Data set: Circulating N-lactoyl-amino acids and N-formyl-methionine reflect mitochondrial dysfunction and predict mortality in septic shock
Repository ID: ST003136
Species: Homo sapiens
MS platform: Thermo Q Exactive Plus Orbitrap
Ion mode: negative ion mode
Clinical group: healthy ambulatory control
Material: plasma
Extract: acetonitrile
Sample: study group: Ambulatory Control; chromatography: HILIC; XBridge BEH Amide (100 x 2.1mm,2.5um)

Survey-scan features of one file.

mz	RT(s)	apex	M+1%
390.079	311	5.1e5	-
231.082	311	4.5e5	-
159.078	311	4.1e5	-
425.069	311	3.8e5	-
364.137	311	3.5e5	-
490.160	311	3.4e5	-
567.318	311	3.2e5	-
117.033	311	2.5e5	-
104.062	311	2.4e5	-
226.057	311	2.4e5	-
88.004	311	2.3e5	-
159.030	311	2.2e5	-
94.039	311	2.1e5	-
405.177	311	1.9e5	-
559.209	311	1.8e5	-
267.079	311	1.7e5	-
88.017	311	1.5e5	-
92.064	311	1.4e5	-
91.059	311	1.2e5	-
227.087	312	8.5e5	-
117.019	312	8.5e5	-
565.302	312	8.1e5	-
282.085	312	7.5e5	-
183.070	312	7.5e5	-
547.169	312	7.5e5	22
81.035	312	7.2e5	-
148.052	312	6.5e5	-
129.019	312	5.8e5	-
553.189	312	5.2e5	16
439.161	312	5.1e5	-
204.052	312	4.0e5	-
324.073	312	4.0e5	-
102.047	312	3.6e5	-
401.076	312	3.3e5	-
120.057	312	3.2e5	-
207.051	312	2.7e5	-
215.134	312	2.3e5	-
271.067	312	2.3e5	-
227.079	312	2.0e5	-
552.192	312	2.0e5	-
341.109	312	2.0e5	-
110.025	312	1.8e5	-
215.010	312	1.8e5	-
86.052	312	1.6e5	-
371.126	312	1.4e5	-
171.041	312	1.3e5	-
243.049	312	1.3e5	-
235.020	312	1.2e5	-
210.071	312	1.0e5	-
128.005	312	1.0e5	-
203.056	312	8.6e4	-
130.051	313	3.6e5	-
133.014	313	3.4e5	-
77.016	313	3.1e5	-
111.009	313	2.9e5	-
141.019	313	2.4e5	-
546.172	313	2.1e5	-
321.114	313	1.8e5	-
171.028	313	1.6e5	-
152.056	313	1.6e5	-
86.001	313	1.6e5	-
161.009	313	1.5e5	-
122.025	313	1.4e5	-
205.052	313	1.3e5	-
178.072	313	1.2e5	-
125.018	314	4.1e5	-
298.130	314	3.3e5	-
124.002	314	2.0e5	-
193.035	314	1.5e5	-
127.040	314	1.2e5	-
293.176	314	1.1e5	-
127.015	314	8.8e4	-
464.208	315	8.0e5	-
234.135	315	7.6e5	-
271.006	315	5.4e5	-
222.077	315	4.6e5	-
132.067	315	4.2e5	-
499.131	315	3.5e5	-
522.183	315	3.3e5	-
93.010	315	1.7e5	-
138.093	315	1.7e5	-
230.103	315	1.6e5	-
624.297	315	1.3e5	-
109.041	315	1.1e5	-
126.031	315	1.0e5	-
164.072	315	9.4e4	-
160.089	317	8.5e5	-
256.991	317	8.2e5	-
245.043	317	6.1e5	-
226.039	317	5.6e5	-
618.277	317	5.2e5	33
256.094	317	3.9e5	-
379.014	317	3.2e5	-
466.174	317	3.1e5	-
353.105	317	2.8e5	-
283.141	317	2.4e5	-
225.088	317	1.9e5	-
168.981	317	1.9e5	-
123.009	317	1.7e5	-
400.995	317	1.6e5	-
